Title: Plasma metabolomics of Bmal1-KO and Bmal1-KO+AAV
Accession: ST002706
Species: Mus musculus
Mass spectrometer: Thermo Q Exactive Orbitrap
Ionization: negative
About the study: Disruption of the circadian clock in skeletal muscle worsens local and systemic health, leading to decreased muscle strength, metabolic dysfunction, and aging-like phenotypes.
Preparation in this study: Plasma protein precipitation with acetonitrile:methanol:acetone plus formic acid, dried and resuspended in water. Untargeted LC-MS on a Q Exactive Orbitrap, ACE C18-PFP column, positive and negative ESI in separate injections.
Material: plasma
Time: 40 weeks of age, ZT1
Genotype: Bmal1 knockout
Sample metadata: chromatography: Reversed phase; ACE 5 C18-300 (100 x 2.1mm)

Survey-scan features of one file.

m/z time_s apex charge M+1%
133.051 91 3.4e6 1 6
220.028 91 1.3e6 - -
245.077 91 3.2e6 1 11
335.109 91 1.1e6 1 15
175.072 92 2.4e6 1 6
174.041 94 1.1e6 1 7
243.062 95 1.7e7 1 10
147.030 99 3.7e6 1 6
113.024 100 1.2e6 1 5
133.051 101 4.8e6 1 5
173.056 104 2.7e6 1 6
242.078 104 3.3e6 1 10
288.083 104 1.3e6 - -
129.019 106 3.5e6 1 6
346.055 106 1.1e6 1 11
160.061 113 1.8e6 1 7
103.040 113 8.2e5 1 5
279.059 116 8.7e5 1 12
196.022 116 2.3e6 1 6
128.035 116 4.0e7 1 6
318.045 117 1.5e6 1 12
253.093 117 1.4e6 1 10
167.021 119 1.1e8 1 5
335.049 119 3.0e7 1 12
357.031 119 6.1e6 1 12
168.018 119 1.3e6 - -
235.008 119 2.3e6 1 7
191.019 121 1.2e7 1 7
166.051 122 9.4e5 - -
215.033 123 1.2e6 - -
151.007 124 6.0e6 1 4
130.051 125 1.9e6 - -
174.956 127 9.5e5 - -
153.067 129 9.3e5 1 8
115.004 131 5.4e6 1 5
175.024 134 8.7e5 1 7
229.069 136 8.8e6 1 9
103.040 137 9.3e7 1 4
171.027 137 8.4e6 1 6
231.045 137 8.5e5 - -
130.087 139 9.3e6 1 7
198.074 140 2.8e6 1 8
159.030 141 9.1e5 - -
188.056 141 2.3e6 1 8
133.050 142 1.1e6 1 5
130.051 143 7.3e6 1 6
147.030 144 9.5e5 1 7
229.069 144 3.3e6 1 9
121.044 145 1.0e7 1 5
103.040 145 5.9e7 1 4
243.048 146 2.1e6 1 10
117.019 147 5.3e7 1 5
257.028 147 3.0e6 1 9
185.006 147 1.0e6 1 6
73.029 147 1.8e6 - -
229.069 151 5.4e6 1 10
140.150 154 9.7e5 1 6
198.074 155 5.7e6 1 7
185.056 155 1.3e6 1 8
130.087 155 2.5e7 1 6
547.328 155 1.1e6 - -
219.989 158 1.1e6 1 4
189.040 161 7.5e6 1 8
188.002 168 6.2e6 1 6
292.140 172 1.3e6 1 13
174.956 181 1.2e6 - -
289.067 181 6.1e6 1 11
279.039 181 1.7e6 - -
243.062 182 1.5e7 1 10
311.049 182 1.0e6 1 12
333.093 182 1.3e6 - -
285.061 187 1.4e6 1 14
292.140 190 1.9e6 1 14
202.108 190 8.4e5 1 11
161.045 191 1.9e6 1 7
115.040 194 4.6e6 - -
215.033 194 9.6e5 - -
265.092 205 9.0e5 1 11
342.119 211 1.1e6 1 18
245.114 211 8.1e5 1 10
292.140 211 1.4e6 1 14
389.142 211 1.2e6 - -
180.066 212 9.1e7 1 10
383.122 212 1.1e7 - -
361.140 212 1.4e6 1 22
186.086 212 5.5e6 1 3
384.125 212 2.2e6 1 14
88.988 213 4.1e6 1 2
248.054 213 4.4e6 - -
147.066 216 1.3e6 1 7
145.050 237 1.9e6 1 7
117.056 261 2.4e6 1 6
144.066 274 2.6e6 1 6
227.067 286 4.2e6 1 10
273.073 286 4.2e6 1 11
131.035 300 1.4e6 1 6
117.056 314 5.9e6 1 6
185.043 314 1.0e6 1 6
117.056 338 9.6e5 1 6
182.046 351 3.1e6 1 8
117.056 360 1.4e6 1 6
245.114 361 1.1e6 1 11
204.981 364 8.3e5 1 7
174.956 366 1.2e6 - -
117.056 370 2.4e7 1 6
185.043 370 2.6e6 1 7
257.100 370 1.7e6 1 11
328.045 372 8.7e5 1 13
176.038 372 1.5e6 - -
277.086 376 1.5e6 1 10
164.072 378 1.2e8 1 10
232.059 378 1.2e7 - -
170.092 378 9.0e6 1 3
351.132 378 2.2e6 1 20
147.045 378 1.8e6 1 11
233.062 378 1.3e6 - -
683.266 378 1.1e6 1 42
265.119 380 8.4e5 1 14
337.069 382 8.6e5 1 14
347.098 383 4.8e6 1 16
340.103 384 1.3e6 1 16
326.124 385 9.3e5 1 18
207.077 393 9.7e5 1 11
243.135 399 9.6e5 1 11
241.083 401 6.1e6 1 11
277.059 401 1.7e6 1 12
287.088 401 7.7e6 1 13
218.103 401 2.4e7 1 10
286.091 401 2.3e6 - -
188.986 411 1.1e7 1 7
179.035 415 2.0e6 1 10
129.056 417 2.0e7 1 7
197.043 417 1.7e6 1 8
309.109 424 1.9e6 1 15
156.067 428 1.0e6 1 7
158.082 428 1.3e7 1 8
226.069 428 1.5e6 1 9
145.051 430 1.3e6 1 7
323.134 432 1.4e6 1 14
158.082 434 1.4e6 1 8
172.991 437 9.0e7 1 7
259.129 437 9.6e5 1 11
368.971 437 2.9e6 1 15
240.978 437 2.0e6 1 8
93.034 438 8.9e5 1 8
357.082 438 1.5e6 1 15
156.067 438 1.2e6 1 8
253.119 438 9.9e5 1 14
217.017 439 1.0e6 1 9
190.054 445 4.0e6 1 7
158.082 447 2.7e6 1 8
259.130 449 6.8e6 1 12
246.992 449 1.1e6 1 9
281.112 449 1.0e6 1 12
125.024 452 1.4e6 1 6
129.056 453 2.5e7 1 7
197.043 453 2.1e6 1 8
365.135 454 8.2e5 1 20
230.997 456 1.6e7 1 9
252.979 456 1.6e6 1 8
249.038 458 2.0e6 1 12
151.040 458 1.1e6 1 10
181.050 458 1.7e7 1 10
242.049 459 1.1e6 1 10
293.124 459 9.8e5 1 14
261.007 459 1.0e7 1 11
282.989 459 1.2e6 1 10
246.992 459 1.6e6 1 9
174.956 462 1.3e6 - -
230.997 463 1.1e6 1 9
254.013 465 1.8e6 1 12
222.077 466 4.9e6 1 12
131.071 466 3.8e6 1 7
188.093 466 5.2e6 1 8
286.002 466 2.5e6 1 12
248.096 466 1.3e6 1 10
261.007 466 2.8e6 1 10
435.191 466 2.5e6 1 36
293.124 466 1.9e6 1 13
206.101 467 1.1e8 1 14
274.089 467 5.1e6 - -
410.191 467 1.5e7 1 29
432.173 467 6.2e6 1 27
413.210 467 6.1e6 1 31
205.095 467 1.4e6 - -
203.083 467 1.5e8 1 12
407.172 467 9.7e6 1 26
116.050 467 1.6e6 - -
429.154 467 4.2e6 1 26
224.056 467 9.6e5 - -
230.103 468 3.3e6 1 12
271.070 468 6.6e6 - -
231.992 468 1.0e6 1 8
272.073 468 8.2e5 1 11
269.066 471 1.9e6 1 13
293.114 475 3.8e6 1 15
252.087 478 8.4e5 1 13
258.991 479 9.2e5 1 10
131.071 480 1.5e7 1 6
199.059 480 1.9e6 1 8
